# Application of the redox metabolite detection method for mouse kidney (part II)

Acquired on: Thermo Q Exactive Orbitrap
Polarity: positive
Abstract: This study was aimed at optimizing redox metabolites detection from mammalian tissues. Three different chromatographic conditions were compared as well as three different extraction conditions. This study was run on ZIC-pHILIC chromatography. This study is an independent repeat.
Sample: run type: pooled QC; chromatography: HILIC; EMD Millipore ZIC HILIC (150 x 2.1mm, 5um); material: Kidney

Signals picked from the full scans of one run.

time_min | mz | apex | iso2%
8.00 | 321.001 | 1.2e6 | -
8.00 | 163.109 | 8.5e5 | -
8.02 | 362.969 | 9.6e5 | -
8.07 | 319.005 | 1.3e7 | 2
8.07 | 385.128 | 4.2e6 | 1
8.07 | 175.108 | 2.9e6 | -
8.07 | 129.066 | 5.7e5 | -
8.10 | 74.096 | 6.4e6 | -
8.10 | 197.089 | 3.9e5 | -
8.10 | 181.008 | 3.5e5 | -
8.10 | 300.994 | 3.4e5 | -
8.10 | 340.987 | 3.3e5 | -
8.12 | 259.092 | 9.0e5 | -
8.12 | 247.057 | 5.4e5 | -
8.12 | 365.174 | 4.7e5 | -
8.20 | 192.050 | 5.7e5 | -
8.20 | 314.182 | 5.2e5 | -
8.22 | 74.096 | 5.7e6 | -
8.25 | 118.086 | 1.4e6 | -
8.25 | 574.095 | 9.1e5 | 5
8.25 | 144.982 | 8.7e5 | -
8.27 | 276.144 | 2.3e6 | -
8.35 | 118.086 | 1.6e6 | -
8.35 | 262.128 | 5.4e5 | -
8.37 | 205.068 | 1.0e7 | 1
8.50 | 241.129 | 1.6e6 | -
8.50 | 248.112 | 5.2e5 | -
8.50 | 200.103 | 3.6e5 | -
8.52 | 128.953 | 5.7e5 | -
8.60 | 74.096 | 4.8e6 | -
8.60 | 286.139 | 5.2e5 | -
8.60 | 214.032 | 4.7e5 | -
8.62 | 191.102 | 6.3e5 | -
8.65 | 219.026 | 5.4e5 | 11
8.67 | 203.052 | 7.3e6 | 1
8.70 | 156.077 | 1.2e7 | -
8.70 | 441.163 | 8.7e6 | 3
8.70 | 383.116 | 1.6e6 | 3
8.70 | 351.158 | 5.9e5 | -
8.72 | 120.065 | 1.8e6 | -
8.72 | 234.077 | 9.8e5 | 6
8.72 | 217.068 | 5.0e5 | -
8.72 | 232.042 | 3.7e5 | -
8.75 | 178.059 | 1.1e6 | -
8.75 | 90.055 | 4.6e5 | -
8.80 | 132.077 | 1.2e8 | -
8.80 | 156.077 | 1.8e7 | -
8.80 | 165.088 | 1.5e6 | -
8.80 | 355.068 | 1.4e6 | -
8.80 | 146.165 | 1.2e6 | -
8.80 | 666.132 | 8.6e5 | -
8.80 | 198.097 | 5.9e5 | -
8.82 | 333.086 | 6.6e6 | 4
8.82 | 126.022 | 8.6e5 | -
8.82 | 306.154 | 7.4e5 | -
8.82 | 110.071 | 4.9e5 | -
8.82 | 221.003 | 3.9e5 | -
8.82 | 307.026 | 3.9e5 | -
8.84 | 74.096 | 6.5e6 | -
8.84 | 132.071 | 1.2e6 | -
8.84 | 252.077 | 7.3e5 | -
8.87 | 280.091 | 2.0e7 | 2
8.87 | 90.055 | 6.0e6 | -
8.87 | 296.065 | 2.5e6 | 6
8.87 | 132.066 | 2.3e6 | -
8.87 | 132.081 | 1.0e6 | -
8.87 | 263.145 | 4.8e5 | -
8.87 | 478.105 | 3.3e5 | -
8.89 | 427.088 | 3.9e5 | -
8.89 | 86.096 | 3.5e5 | -
8.92 | 132.082 | 1.1e6 | -
8.92 | 114.066 | 8.8e5 | -
8.92 | 537.194 | 5.8e5 | -
8.94 | 125.000 | 1.9e6 | -
8.94 | 247.128 | 1.3e6 | -
8.97 | 132.077 | 2.1e8 | -
8.97 | 362.083 | 6.3e6 | -
8.97 | 515.213 | 4.9e6 | -
8.97 | 336.087 | 4.6e6 | -
8.97 | 133.074 | 2.2e6 | -
8.97 | 258.075 | 9.7e5 | -
8.97 | 258.136 | 9.7e5 | -
8.97 | 446.159 | 7.9e5 | -
8.97 | 232.091 | 5.6e5 | -
8.99 | 90.055 | 7.9e6 | -
8.99 | 258.091 | 2.8e6 | -
8.99 | 262.102 | 1.9e6 | -
8.99 | 258.219 | 1.7e6 | -
8.99 | 361.087 | 1.7e6 | -
8.99 | 370.052 | 8.7e5 | -
8.99 | 487.198 | 6.0e5 | -
8.99 | 86.096 | 6.0e5 | -
9.01 | 389.179 | 3.0e6 | -
9.01 | 184.073 | 1.6e6 | -
9.01 | 114.091 | 6.6e5 | -
9.01 | 261.604 | 5.3e5 | -
9.01 | 71.073 | 4.7e5 | -
9.01 | 132.035 | 4.0e5 | -
9.01 | 405.106 | 3.6e5 | -
9.04 | 258.109 | 1.1e9 | 1
9.04 | 230.095 | 8.6e6 | -
9.04 | 284.106 | 3.7e6 | -
9.04 | 442.127 | 3.1e6 | -
9.04 | 104.107 | 3.1e6 | -
9.04 | 125.000 | 2.4e6 | -
9.04 | 605.173 | 1.5e6 | -
9.04 | 283.109 | 9.4e5 | -
9.04 | 304.150 | 5.0e5 | -
9.04 | 695.131 | 4.2e5 | -
9.04 | 199.021 | 4.1e5 | -
9.04 | 495.066 | 3.5e5 | -
9.06 | 177.039 | 5.0e6 | -
9.06 | 259.107 | 3.8e6 | -
9.06 | 98.984 | 8.2e5 | -
9.06 | 441.131 | 8.0e5 | -
9.06 | 194.066 | 7.6e5 | -
9.06 | 86.096 | 5.3e5 | -
9.06 | 186.106 | 3.4e5 | -
9.09 | 348.070 | 5.2e7 | 2
9.09 | 141.018 | 9.1e5 | -
9.09 | 363.085 | 6.8e5 | -
9.11 | 143.048 | 8.3e5 | -
9.11 | 127.021 | 4.3e5 | -
9.11 | 822.559 | 4.2e5 | -
9.11 | 129.018 | 4.1e5 | -
9.14 | 126.022 | 4.6e7 | 4
9.14 | 251.036 | 2.4e6 | -
9.14 | 129.066 | 1.2e6 | -
9.14 | 426.047 | 9.8e5 | -
9.14 | 501.065 | 5.1e5 | -
9.16 | 136.061 | 1.3e6 | -
9.16 | 523.048 | 7.7e5 | -
9.16 | 229.118 | 6.1e5 | -
9.16 | 773.076 | 5.1e5 | -
9.16 | 170.058 | 3.7e5 | -
9.18 | 110.027 | 7.1e5 | -
9.21 | 148.004 | 1.7e6 | -
9.21 | 84.044 | 9.5e5 | -
9.21 | 398.033 | 7.4e5 | -
9.21 | 111.092 | 3.5e5 | -
9.21 | 516.426 | 3.4e5 | -
9.21 | 147.082 | 3.3e5 | -
9.23 | 130.050 | 3.2e7 | -
9.23 | 148.073 | 5.1e5 | -
9.26 | 147.076 | 6.0e7 | 1
9.26 | 174.040 | 3.5e5 | -
9.28 | 664.116 | 1.5e7 | 6
9.28 | 332.561 | 8.7e6 | -
9.28 | 74.096 | 6.9e6 | -
9.28 | 84.044 | 9.9e5 | -
9.28 | 542.068 | 6.4e5 | -
9.28 | 146.092 | 5.4e5 | -
9.28 | 73.790 | 4.8e5 | -
9.33 | 189.123 | 4.9e5 | -
9.33 | 169.986 | 4.4e5 | -
9.33 | 133.061 | 3.8e5 | -
9.36 | 123.055 | 2.4e6 | -
9.36 | 169.058 | 2.3e6 | -
9.36 | 686.099 | 8.8e5 | 7
9.36 | 190.118 | 7.0e5 | -
9.36 | 185.032 | 3.8e5 | -
9.36 | 337.079 | 3.6e5 | -
9.36 | 261.144 | 3.6e5 | -
9.38 | 146.165 | 1.4e6 | -
9.38 | 355.068 | 6.2e5 | -
9.38 | 155.043 | 5.2e5 | -
9.38 | 233.113 | 5.2e5 | -
9.38 | 232.042 | 4.3e5 | -
9.46 | 214.032 | 3.4e5 | -
9.48 | 148.060 | 5.0e6 | -
9.48 | 128.953 | 3.8e5 | -
9.61 | 345.127 | 5.4e5 | -
9.61 | 323.144 | 3.4e5 | -
9.61 | 298.176 | 3.2e5 | -
9.63 | 148.060 | 5.5e7 | -
9.63 | 227.114 | 3.1e6 | -
9.63 | 104.071 | 1.3e6 | -
9.63 | 192.024 | 1.1e6 | -
9.63 | 234.077 | 8.1e5 | 6
9.63 | 250.051 | 5.4e5 | -
9.66 | 170.042 | 2.2e6 | -
9.66 | 361.059 | 3.6e5 | -
9.66 | 106.050 | 3.4e5 | -
9.68 | 130.050 | 1.1e7 | -
9.68 | 212.095 | 4.8e6 | -
9.68 | 84.044 | 8.9e5 | -
9.68 | 102.055 | 6.9e5 | -
9.68 | 186.016 | 4.8e5 | -
9.68 | 148.054 | 4.4e5 | -
9.68 | 332.145 | 3.4e5 | -
9.71 | 331.111 | 8.5e5 | -
9.71 | 150.064 | 4.5e5 | -
9.73 | 76.039 | 1.1e6 | -
9.73 | 309.129 | 6.5e5 | -
9.73 | 254.019 | 4.3e5 | -
9.75 | 238.045 | 2.8e6 | -
9.75 | 329.148 | 5.1e5 | -
9.75 | 260.027 | 5.1e5 | -
9.75 | 347.085 | 3.7e5 | -
9.78 | 118.061 | 1.9e7 | 1
9.78 | 216.063 | 9.9e6 | 1
9.78 | 198.052 | 5.7e5 | -
9.78 | 425.044 | 5.5e5 | -
9.80 | 301.127 | 8.4e5 | -
9.80 | 399.130 | 6.4e5 | -
9.80 | 222.029 | 4.7e5 | -
9.80 | 421.111 | 4.4e5 | -
9.83 | 206.055 | 2.0e6 | -
9.83 | 560.079 | 1.4e6 | 5
9.83 | 965.101 | 3.2e5 | 18
9.85 | 184.073 | 9.4e7 | 1
9.85 | 505.069 | 2.9e6 | 8
9.85 | 367.139 | 9.8e5 | -
9.85 | 527.051 | 3.6e5 | -
9.88 | 74.096 | 6.5e6 | -
9.88 | 262.050 | 5.3e6 | -
9.88 | 134.045 | 3.4e6 | 2
9.88 | 162.076 | 6.8e5 | -
9.88 | 116.034 | 3.8e5 | -
9.88 | 340.028 | 3.6e5 | -
9.88 | 178.009 | 3.5e5 | -
9.88 | 185.070 | 3.5e5 | -
9.90 | 399.144 | 1.2e7 | 4
9.90 | 448.048 | 8.1e5 | -
9.90 | 113.107 | 5.0e5 | -
9.90 | 378.069 | 3.6e5 | -
9.90 | 298.096 | 3.6e5 | -
9.93 | 159.076 | 8.3e5 | -
9.95 | 173.021 | 2.8e6 | -
9.95 | 176.103 | 1.8e6 | -
9.95 | 195.003 | 7.9e5 | -
9.95 | 259.140 | 7.6e5 | -
9.98 | 139.123 | 9.4e5 | -
9.98 | 144.982 | 8.4e5 | -
9.98 | 218.150 | 6.3e5 | -
9.98 | 210.196 | 6.0e5 | -
9.98 | 182.165 | 4.3e5 | -
9.98 | 216.985 | 3.5e5 | -
10.04 | 428.037 | 2.3e6 | 3
10.08 | 450.019 | 4.2e5 | -
10.11 | 74.096 | 5.6e6 | -
10.11 | 608.089 | 1.3e6 | 6
10.11 | 325.043 | 1.2e6 | -
10.11 | 300.084 | 4.0e5 | -
10.15 | 276.119 | 4.3e6 | -
10.15 | 205.082 | 3.0e6 | -
10.15 | 166.071 | 9.1e5 | -
10.15 | 272.160 | 5.8e5 | -
10.15 | 298.052 | 5.3e5 | 9
10.15 | 298.101 | 4.5e5 | -
10.15 | 204.087 | 4.5e5 | -
10.15 | 630.071 | 4.4e5 | -
10.18 | 489.115 | 2.9e6 | 3
10.18 | 273.119 | 4.3e5 | -
10.22 | 255.008 | 3.6e5 | -
10.26 | 462.129 | 6.4e5 | -
10.29 | 261.144 | 3.9e5 | -
10.40 | 349.054 | 2.8e6 | 2
10.40 | 241.031 | 7.5e5 | -
10.40 | 371.036 | 7.4e5 | -
10.40 | 137.046 | 5.0e5 | -
10.40 | 128.953 | 4.2e5 | -
10.44 | 234.108 | 1.0e6 | 6
10.55 | 164.008 | 1.2e6 | -
10.55 | 232.140 | 6.6e5 | 14
10.55 | 284.121 | 6.2e5 | -
10.55 | 185.990 | 4.8e5 | -
10.55 | 289.150 | 3.3e5 | -
10.58 | 142.026 | 3.0e6 | -
10.58 | 262.139 | 1.7e6 | -
10.58 | 283.045 | 4.6e5 | -
10.58 | 305.027 | 4.1e5 | -
10.62 | 246.108 | 5.7e5 | -
10.62 | 273.119 | 4.8e5 | -
10.62 | 261.155 | 3.8e5 | -
10.66 | 335.135 | 7.2e5 | -
10.69 | 314.074 | 3.6e5 | -
10.69 | 338.076 | 3.5e5 | -
10.73 | 142.948 | 5.2e5 | -
10.77 | 276.155 | 6.4e5 | -
10.77 | 383.229 | 4.2e5 | -
10.80 | 290.134 | 2.9e6 | -
10.80 | 249.144 | 4.0e5 | -
10.84 | 219.134 | 1.7e6 | -
10.84 | 247.140 | 1.2e6 | -
10.87 | 383.116 | 2.2e6 | 3
10.87 | 258.110 | 1.7e6 | -
10.87 | 305.145 | 9.5e5 | 5
10.87 | 447.068 | 7.6e5 | -
10.87 | 252.993 | 6.1e5 | -
10.87 | 319.197 | 4.8e5 | -
10.91 | 203.052 | 5.0e6 | 1
10.91 | 389.132 | 9.8e5 | -
10.91 | 198.097 | 4.8e5 | -
10.91 | 285.121 | 3.8e5 | -
10.95 | 289.187 | 7.1e5 | -
10.95 | 275.160 | 6.1e5 | -
10.95 | 291.155 | 5.9e5 | -
10.95 | 276.119 | 3.9e5 | -
10.98 | 319.161 | 1.2e6 | -
10.98 | 405.009 | 6.6e5 | -
10.98 | 584.089 | 4.0e5 | -
11.02 | 484.117 | 4.3e5 | -
11.09 | 104.107 | 1.2e7 | -
11.13 | 74.096 | 4.3e6 | -
11.16 | 364.065 | 3.3e6 | 2
11.16 | 358.113 | 2.7e6 | 3
11.16 | 114.091 | 4.8e5 | -
11.20 | 380.095 | 1.5e6 | -
11.20 | 386.047 | 7.7e5 | -
11.20 | 396.069 | 3.3e5 | -
11.24 | 123.055 | 7.1e5 | -
11.24 | 372.545 | 4.2e5 | -
11.24 | 309.165 | 3.8e5 | -
11.26 | 744.082 | 1.3e6 | 6
11.31 | 427.095 | 3.0e6 | 8
11.31 | 205.154 | 3.4e5 | -
11.35 | 104.107 | 4.1e7 | -
11.35 | 277.103 | 2.9e6 | -
11.35 | 105.110 | 2.4e6 | -
11.35 | 449.077 | 9.3e5 | 7
11.35 | 299.085 | 4.4e5 | -
11.35 | 483.015 | 3.9e5 | 42
11.35 | 97.991 | 3.6e5 | -
11.35 | 234.077 | 3.3e5 | -
11.42 | 243.074 | 3.3e6 | -
11.42 | 265.056 | 9.3e5 | -
11.53 | 104.107 | 3.0e7 | -
11.53 | 311.102 | 5.2e5 | -
11.56 | 74.096 | 4.0e6 | -
11.75 | 175.144 | 6.4e5 | -
11.78 | 74.096 | 3.7e6 | -
11.85 | 613.159 | 1.2e6 | 10
12.04 | 203.150 | 1.0e6 | -
12.04 | 258.110 | 3.3e5 | -
12.18 | 243.965 | 7.6e5 | 5
12.58 | 298.187 | 5.0e5 | -
12.69 | 732.461 | 3.2e5 | -
12.73 | 258.110 | 3.3e5 | -
12.80 | 189.160 | 3.3e6 | -
12.80 | 598.068 | 5.8e5 | -
12.80 | 405.009 | 5.6e5 | -
12.80 | 603.024 | 3.8e5 | -
12.87 | 116.071 | 3.6e5 | -
12.98 | 191.139 | 4.0e5 | -
13.09 | 132.077 | 3.4e5 | -
13.20 | 162.929 | 4.1e5 | -
13.38 | 258.110 | 6.8e5 | -
13.42 | 161.128 | 8.0e5 | -
13.74 | 74.097 | 2.9e6 | -
13.89 | 128.953 | 1.0e6 | -
14.00 | 74.096 | 2.8e6 | -
14.12 | 147.113 | 2.6e6 | -
14.15 | 130.086 | 8.5e5 | -
14.22 | 74.096 | 4.2e6 | -
14.27 | 74.097 | 3.9e6 | -
14.27 | 246.181 | 1.4e6 | -
14.27 | 258.110 | 3.7e5 | -
14.27 | 136.062 | 3.6e5 | -
14.40 | 74.096 | 3.4e6 | -
14.67 | 175.119 | 1.3e7 | -
14.80 | 175.119 | 1.4e7 | -
14.80 | 185.127 | 1.1e6 | -
14.90 | 74.096 | 3.9e6 | -
15.02 | 139.123 | 6.3e5 | -
15.37 | 74.096 | 3.6e6 | -
15.57 | 74.096 | 4.1e6 | -
15.97 | 74.096 | 3.2e6 | -
16.12 | 74.096 | 3.8e6 | -
16.22 | 139.123 | 8.1e5 | -
16.62 | 139.123 | 7.7e5 | -
16.74 | 74.096 | 2.8e6 | -
16.89 | 74.096 | 3.0e6 | -
16.97 | 139.123 | 8.7e5 | -
17.02 | 74.096 | 3.5e6 | -
17.22 | 74.096 | 3.4e6 | -
17.32 | 139.123 | 7.9e5 | -
17.42 | 74.096 | 3.3e6 | -
17.47 | 139.123 | 8.7e5 | -
17.64 | 74.096 | 3.0e6 | -
18.12 | 74.096 | 2.9e6 | -
18.24 | 128.953 | 8.7e5 | -
18.52 | 128.953 | 1.1e6 | -
18.54 | 74.096 | 2.7e6 | -
19.12 | 128.953 | 2.0e6 | -
19.17 | 296.926 | 3.2e5 | -
19.22 | 128.953 | 3.1e6 | -
19.29 | 202.921 | 5.3e5 | -
19.32 | 128.953 | 4.1e6 | -
19.32 | 268.893 | 3.5e5 | -
19.44 | 128.953 | 5.5e6 | -
19.47 | 139.123 | 9.3e5 | -
19.59 | 128.953 | 6.4e6 | -
19.71 | 128.953 | 6.5e6 | 1
19.76 | 274.910 | 2.3e6 | -
19.76 | 552.810 | 4.2e5 | -
19.79 | 234.917 | 2.9e6 | -
19.81 | 168.946 | 1.4e6 | -
19.81 | 446.846 | 8.4e5 | -
19.81 | 318.900 | 7.1e5 | -
